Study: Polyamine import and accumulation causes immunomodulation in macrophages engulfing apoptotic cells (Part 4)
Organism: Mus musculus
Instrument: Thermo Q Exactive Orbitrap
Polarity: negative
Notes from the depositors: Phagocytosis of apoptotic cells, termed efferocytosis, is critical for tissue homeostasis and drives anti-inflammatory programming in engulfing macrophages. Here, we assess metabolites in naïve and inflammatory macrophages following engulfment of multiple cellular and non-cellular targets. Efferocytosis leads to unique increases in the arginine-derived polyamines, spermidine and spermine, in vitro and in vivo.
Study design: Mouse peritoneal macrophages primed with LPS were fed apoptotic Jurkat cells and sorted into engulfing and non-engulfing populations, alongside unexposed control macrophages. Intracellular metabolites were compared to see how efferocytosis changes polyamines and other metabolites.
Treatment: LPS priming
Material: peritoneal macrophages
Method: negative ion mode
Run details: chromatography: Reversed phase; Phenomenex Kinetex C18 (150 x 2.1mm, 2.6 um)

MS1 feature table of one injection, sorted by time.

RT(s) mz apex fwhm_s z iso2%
136 202.109 1.1e4 17 - -
136 239.068 9.9e3 4 - -
136 146.022 9.6e3 9 - -
136 329.288 8.8e3 2 - -
136 224.068 8.6e3 5 - -
136 118.013 8.3e3 5 - -
136 182.056 8.1e3 6 - -
136 122.047 7.6e3 3 - -
137 205.159 6.2e4 2 - -
137 114.006 1.2e4 16 - -
137 226.109 1.0e4 15 - -
137 89.994 1.8e4 13 - -
137 168.999 9.9e3 10 - -
137 108.046 2.0e4 5 - -
137 124.026 1.6e4 19 - -
138 116.931 1.8e4 8 - -
138 157.060 7.8e3 4 - -
138 167.020 1.4e4 33 - -
139 116.931 2.3e4 8 - -
139 132.006 1.3e4 13 - -
139 85.998 1.2e4 14 - -
139 133.027 1.0e4 11 - -
139 125.017 9.5e3 13 - -
139 445.238 2.0e4 24 - -
139 126.066 9.3e3 2 - -
139 128.011 9.3e3 4 - -
139 137.082 9.0e3 3 - -
139 199.169 1.2e5 2 - -
139 443.241 6.5e4 22 - -
139 362.286 2.4e4 19 - -
139 299.259 2.1e4 3 - -
139 216.052 1.2e4 9 - -
139 265.148 9.3e3 4 - -
139 222.078 9.2e3 2 - -
140 297.243 3.3e4 4 - -
140 97.027 1.0e4 4 - -
140 174.085 1.0e4 8 - -
141 116.924 3.5e4 9 - -
141 125.993 1.7e4 17 - -
141 192.052 1.5e4 16 - -
141 256.095 1.5e4 36 - -
141 153.040 1.3e4 12 - -
141 202.036 1.1e4 7 - -
141 176.065 1.1e4 11 - -
141 99.007 1.1e4 11 - -
141 185.065 1.1e4 3 - -
141 444.244 1.7e4 24 - -
141 392.309 1.5e4 5 - -
141 123.901 1.4e4 8 - -
141 217.072 1.3e4 26 - -
141 91.012 1.2e4 20 - -
141 201.041 1.1e4 3 - -
141 525.201 1.1e4 6 - -
141 150.041 1.1e4 8 - -
141 183.030 1.0e4 2 - -
141 160.934 1.1e4 2 - -
141 155.045 1.1e4 9 - -
141 81.003 1.0e4 17 - -
141 160.025 1.0e4 6 - -
141 160.038 9.1e3 5 - -
141 520.393 8.8e3 3 - -
142 114.008 1.9e4 14 - -
142 137.022 1.5e4 15 - -
142 146.022 1.2e4 3 - -
142 133.027 1.1e4 4 - -
142 205.965 1.0e4 6 - -
142 168.030 1.0e4 3 - -
143 818.591 1.2e4 6 - -
143 81.008 1.6e4 41 - -
143 172.025 1.2e4 16 - -
143 226.092 1.2e4 12 - -
143 147.074 1.1e4 2 - -
143 242.079 1.0e4 6 - -
143 167.035 1.0e4 3 - -
143 141.066 1.1e4 12 - -
143 91.002 1.1e4 9 - -
143 329.288 1.0e4 3 - -
144 117.008 1.7e4 31 - -
144 185.070 1.1e4 5 - -
144 153.991 1.1e4 6 - -
144 98.043 1.0e4 6 - -
144 126.066 1.1e4 4 - -
144 215.057 9.8e3 4 - -
145 253.095 1.4e4 17 - -
145 132.922 1.3e4 21 - -
145 125.017 8.9e3 3 - -
145 509.361 1.4e4 23 - -
145 99.007 1.2e4 4 - -
145 213.185 3.9e4 2 - -
145 226.109 1.2e4 16 - -
145 245.079 9.9e3 6 - -
145 132.899 9.9e3 4 - -
146 116.931 2.7e4 15 - -
146 107.039 2.4e4 14 - -
146 187.097 2.3e4 3 - -
146 534.408 2.0e4 30 - -
146 199.081 1.3e4 12 - -
146 147.055 1.2e4 7 - -
146 116.924 4.4e4 15 - -
146 391.305 4.0e4 24 - -
146 255.232 1.4e4 11 - -
146 162.049 1.3e4 26 - -
146 148.033 1.2e4 8 - -
146 169.061 1.1e4 3 - -
146 109.059 7.9e3 4 - -
147 277.217 2.1e4 2 - -
147 213.052 1.2e4 13 - -
147 185.065 1.0e4 3 - -
147 168.999 1.2e4 7 - -
147 170.071 1.2e4 14 - -
147 253.120 1.2e4 17 - -
147 886.551 8.6e3 4 - -
147 114.008 1.8e4 5 - -
147 124.039 1.4e4 40 - -
147 265.095 1.2e4 3 - -
148 171.101 2.8e4 2 - -
148 242.104 1.4e4 8 - -
148 265.148 1.4e4 11 - -
148 162.085 1.2e4 5 - -
148 132.006 1.3e4 10 - -
148 122.011 1.1e4 8 - -
149 533.405 5.1e4 36 - -
149 371.120 3.3e4 2 - -
149 366.267 2.0e4 27 - -
149 220.083 1.4e4 8 - -
149 118.023 1.4e4 19 - -
149 207.088 1.4e4 9 - -
149 92.926 1.3e4 4 - -
149 182.949 1.3e4 12 - -
149 89.994 1.0e4 3 - -
149 183.041 9.0e3 3 - -
149 131.060 1.8e4 50 - -
149 311.099 1.8e4 2 - -
149 208.062 1.1e4 7 - -
149 280.095 1.3e4 7 - -
149 102.001 1.2e4 25 - -
149 392.309 1.0e4 3 - -
149 271.095 8.9e3 4 - -
150 391.316 4.5e4 23 - -
150 108.046 2.4e4 2 - -
150 139.061 2.3e4 77 - -
150 179.093 1.5e4 32 - -
150 417.340 1.3e4 23 - -
150 136.033 1.2e4 4 - -
150 181.072 1.2e4 5 - -
150 130.049 1.2e4 3 - -
150 245.115 1.2e4 9 - -
150 195.067 1.0e4 5 - -
150 150.041 1.0e4 4 - -
150 885.548 2.1e4 8 - -
150 788.543 1.4e4 7 - -
150 242.115 1.3e4 12 - -
150 99.007 1.3e4 4 - -
150 280.131 1.1e4 9 - -
150 139.069 1.0e4 6 - -
150 149.082 2.8e4 80 - -
150 202.036 1.0e4 7 - -
151 218.104 2.1e4 64 - -
151 265.095 1.3e4 3 - -
151 185.065 1.2e4 16 - -
151 137.082 1.2e4 15 - -
151 172.025 1.2e4 3 - -
151 242.104 1.1e4 17 - -
152 182.056 1.2e4 12 - -
152 108.046 2.6e4 4 - -
152 257.115 1.8e4 48 - -
152 276.100 1.7e4 28 - -
152 214.109 1.7e4 48 - -
152 140.024 1.6e4 19 - -
152 153.040 1.6e4 8 - -
152 246.099 1.2e4 3 - -
152 267.100 1.2e4 8 - -
152 229.120 1.1e4 3 - -
152 185.070 1.0e4 4 - -
152 122.023 1.0e4 3 - -
153 303.232 6.8e4 2 - -
153 159.041 1.4e4 4 - -
153 209.057 1.4e4 19 - -
153 160.934 1.4e4 6 - -
153 85.998 1.3e4 11 - -
153 140.938 1.0e4 4 - -
153 165.985 9.9e3 4 - -
154 167.035 1.2e4 6 - -
154 222.078 1.2e4 12 - -
154 245.079 9.6e3 9 - -
154 114.008 1.7e4 5 - -
154 329.248 2.7e4 2 - -
155 155.045 1.2e4 9 - -
155 118.014 1.2e4 3 - -
155 509.361 1.0e4 4 - -
156 123.066 3.2e4 79 - -
156 220.083 1.4e4 22 - -
156 174.085 1.3e4 23 - -
156 170.071 1.2e4 19 - -
156 240.088 1.1e4 3 - -
156 153.991 1.0e4 4 - -
156 136.033 9.9e3 2 - -
156 87.044 9.2e3 4 - -
156 311.295 3.1e4 4 - -
156 116.932 2.4e4 15 - -
156 114.008 1.9e4 5 - -
156 92.927 1.1e4 4 - -
156 106.052 1.4e4 5 - -
156 246.099 1.2e4 4 - -
156 168.030 1.1e4 6 - -
156 183.041 1.1e4 4 - -
157 71.012 1.3e4 6 - -
157 108.040 1.2e4 2 - -
157 185.070 1.2e4 4 - -
157 187.025 1.1e4 7 - -
157 253.217 6.1e4 3 1 -
157 500.278 1.7e4 5 - -
157 176.082 1.6e4 41 - -
157 253.095 1.5e4 8 - -
157 122.023 1.2e4 3 - -
157 257.079 1.1e4 2 - -
157 202.036 1.1e4 2 - -
157 162.085 1.0e4 5 - -
158 190.036 1.1e4 9 - -
158 132.006 1.2e4 4 - -
159 207.088 1.4e4 11 - -
159 99.007 1.2e4 8 - -
159 168.999 1.0e4 3 - -
159 130.049 9.9e3 8 - -
159 141.066 1.2e4 21 - -
159 249.089 1.1e4 13 - -
159 115.075 1.1e4 4 - -
159 609.527 1.0e4 2 - -
159 178.025 1.0e4 3 - -
159 175.073 8.8e3 4 - -
160 125.993 1.3e4 9 - -
160 98.043 9.7e3 4 - -
160 155.000 3.5e4 30 - -
160 116.932 2.7e4 7 - -
160 176.065 1.5e4 19 - -
160 267.111 1.4e4 13 - -
160 137.890 1.2e4 6 - -
160 136.033 1.2e4 8 - -
160 181.072 1.1e4 2 - -
160 97.027 1.1e4 8 - -
160 118.014 1.1e4 2 - -
160 259.094 1.0e4 3 - -
160 132.032 1.0e4 4 - -
161 151.069 1.2e4 33 - -
161 160.025 8.7e3 3 - -
162 183.030 1.1e4 2 - -
162 788.543 1.1e4 6 - -
162 179.020 9.9e3 4 - -
162 240.088 1.2e4 2 - -
162 169.061 1.1e4 3 - -
163 389.289 1.9e4 2 - -
163 226.109 1.5e4 18 - -
163 147.055 1.4e4 31 - -
163 265.147 1.4e4 12 - -
163 122.011 1.3e4 2 - -
163 201.041 1.1e4 6 - -
163 201.097 8.8e3 2 - -
164 241.217 9.7e4 2 - -
164 305.248 3.6e4 2 - -
164 122.030 1.1e4 4 - -
164 160.934 1.1e4 2 - -
164 208.062 1.0e4 3 - -
164 280.095 1.0e4 6 - -
164 116.931 2.5e4 7 - -
164 99.006 1.4e4 14 - -
164 154.040 1.1e4 2 - -
164 217.083 2.5e4 85 - -
164 175.098 1.7e4 40 - -
164 219.088 1.6e4 47 - -
164 108.008 1.3e4 25 - -
164 265.095 1.0e4 3 - -
165 87.044 9.1e3 5 - -
165 190.061 2.0e4 42 - -
165 132.899 1.6e4 27 - -
165 123.901 1.5e4 15 - -
165 183.030 1.4e4 5 - -
165 148.033 1.0e4 6 - -
165 182.949 9.0e3 3 - -
165 106.048 2.0e4 14 - -
165 126.066 1.9e4 28 - -
165 156.065 1.3e4 9 - -
165 67.000 1.3e4 9 - -
165 99.007 1.1e4 3 - -
166 267.232 1.7e4 2 - -
166 70.011 1.3e4 13 - -
166 253.120 1.2e4 2 - -
166 98.043 1.1e4 2 - -
166 137.058 1.0e4 4 - -
167 246.099 1.3e4 7 - -
167 114.008 1.6e4 2 - -
167 85.998 1.1e4 11 - -
167 145.027 9.4e3 4 - -
167 248.973 2.0e4 16 - -
167 244.083 1.5e4 36 - -
167 139.069 1.3e4 14 - -
167 150.041 1.1e4 12 - -
167 68.994 1.1e4 9 - -
167 213.077 9.8e3 4 - -
168 116.931 2.6e4 5 - -
168 222.078 1.5e4 13 - -
168 208.062 1.1e4 5 - -
169 331.264 3.4e4 2 - -
169 201.052 1.0e4 5 - -
169 240.088 1.2e4 8 - -
169 253.120 1.1e4 5 - -
169 160.033 9.7e3 2 - -
170 818.590 1.4e4 29 - -
170 377.290 1.2e4 4 - -
170 217.072 1.5e4 24 - -
170 164.009 8.9e3 5 - -
171 202.109 1.5e4 36 - -
171 146.022 1.4e4 6 - -
171 178.025 1.3e4 8 - -
171 147.074 9.8e3 3 - -
171 107.031 2.8e4 9 - -
171 114.008 2.5e4 3 - -
171 153.867 1.5e4 16 - -
171 133.022 1.3e4 2 - -
171 170.071 1.1e4 3 - -
172 116.931 2.3e4 11 - -
172 153.040 1.5e4 14 - -
172 133.003 1.3e4 7 - -
172 96.044 1.7e4 40 - -
172 265.147 1.4e4 8 - -
172 92.926 1.4e4 14 - -
172 171.041 1.2e4 7 - -
172 114.029 1.1e4 6 - -
173 207.088 1.3e4 2 - -
173 132.922 1.4e4 6 - -
173 235.073 1.4e4 18 - -
173 168.999 1.3e4 3 - -
174 174.049 1.2e4 3 - -
174 130.049 1.2e4 16 - -
174 116.931 3.0e4 12 - -
175 108.046 3.3e4 8 - -
175 222.078 1.4e4 6 - -
175 104.011 1.3e4 6 - -
175 135.066 1.1e5 101 - -
175 200.093 8.2e4 100 - -
175 210.078 5.6e4 89 - -
175 178.072 2.5e4 41 - -
175 199.081 1.9e4 29 - -
175 249.089 1.6e4 25 - -
175 208.062 1.3e4 5 - -
175 267.111 1.3e4 13 - -
175 245.079 1.3e4 5 - -
176 301.238 1.2e5 2 - -
176 351.220 9.9e4 3 1 -
176 174.077 9.3e4 92 - -
176 365.264 9.3e4 38 - -
176 367.261 3.7e4 19 - -
176 286.215 3.2e4 2 - -
176 224.093 2.3e4 90 - -
176 509.361 1.9e4 25 - -
176 192.088 1.7e4 44 - -
176 150.049 1.6e4 49 - -
176 353.280 1.5e4 1 - -
176 96.027 1.3e4 1 - -
176 265.095 1.0e4 3 - -
176 164.065 2.9e4 86 - -
176 269.212 2.4e4 2 - -
176 374.281 1.9e4 1 - -
176 417.340 1.8e4 2 - -
176 253.103 1.5e4 11 - -
176 120.027 1.3e4 13 - -
176 155.045 1.2e4 13 - -
176 188.093 6.5e4 96 - -
176 203.093 2.3e4 55 - -
176 276.100 1.9e4 3 - -
176 256.095 1.6e4 6 - -
176 241.120 1.6e4 20 - -
176 137.022 1.6e4 6 - -
176 167.056 1.6e4 48 - -
176 89.994 1.6e4 3 - -
176 176.065 1.5e4 13 - -
176 122.046 1.5e4 18 - -
176 125.017 1.4e4 11 - -
176 214.084 1.4e4 9 - -
176 81.003 1.4e4 4 - -
176 179.020 1.4e4 5 - -
176 159.041 1.3e4 6 - -
176 133.022 1.3e4 7 - -
177 229.084 5.3e4 85 - -
177 114.008 3.3e4 5 - -
177 129.044 1.8e4 49 - -
177 109.050 1.8e4 41 - -
177 162.077 6.9e4 97 - -
177 185.065 1.4e4 10 - -
177 87.044 1.3e4 2 - -
177 291.111 1.9e4 43 - -
177 136.033 1.6e4 17 - -
178 151.069 1.2e4 5 - -
178 611.543 2.7e4 2 - -
178 230.104 2.2e4 14 - -
178 197.082 2.1e4 43 - -
178 270.111 1.8e4 45 - -
178 98.043 1.2e4 4 - -
179 114.008 3.7e4 3 - -
179 248.973 1.9e4 4 - -
179 150.041 1.3e4 2 - -
